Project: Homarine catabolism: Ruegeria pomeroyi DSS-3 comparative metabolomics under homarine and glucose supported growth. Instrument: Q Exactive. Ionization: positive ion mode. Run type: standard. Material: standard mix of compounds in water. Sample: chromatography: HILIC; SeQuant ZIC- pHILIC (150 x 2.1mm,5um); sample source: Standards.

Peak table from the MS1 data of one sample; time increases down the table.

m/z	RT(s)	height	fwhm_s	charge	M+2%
290.0636	628	5.3e4	26	-	-
286.0273	628	4.1e4	28	-	-
94.5473	628	2.7e4	16	-	-
252.0481	628	2.4e4	31	-	-
579.2621	628	2.3e4	17	-	-
283.0774	629	1.3e5	25	-	-
66.0346	629	3.6e4	38	-	-
206.1024	629	3.2e4	32	-	-
106.0528	630	3.2e4	14	-	-
95.0496	630	2.4e4	22	-	-
315.1037	630	2.2e4	20	-	-
265.1116	630	2.2e4	32	-	-
216.0863	631	2.1e5	27	-	-
334.0984	632	1.0e5	27	1	-
97.0289	632	5.9e4	16	-	-
85.0290	632	4.5e4	16	-	-
221.1131	632	2.9e4	11	-	-
221.0788	632	2.7e4	24	-	-
150.0914	632	2.4e4	44	-	-
165.0637	632	2.3e4	10	-	-
157.0285	632	2.3e4	21	-	-
244.0986	632	2.1e4	15	-	-
179.1259	632	2.1e4	23	-	-
184.0455	633	2.4e4	12	-	-
312.1044	634	5.9e4	21	-	-
356.0804	634	4.9e4	25	-	-
392.1776	634	4.8e4	17	-	-
230.2479	634	3.0e4	56	-	-
421.1300	634	2.2e4	16	-	-
84.0450	635	1.5e5	20	-	-
72.0451	635	5.9e4	18	-	-
381.1478	635	5.7e4	10	-	-
203.1026	635	3.6e4	13	-	-
553.1592	635	3.2e4	16	-	-
127.0391	635	2.8e4	13	-	-
165.0510	635	7.3e4	13	-	-
141.0004	635	6.3e4	6	-	-
218.0425	635	6.1e4	16	-	-
222.0858	635	4.9e4	22	-	-
183.0615	635	4.0e4	19	-	-
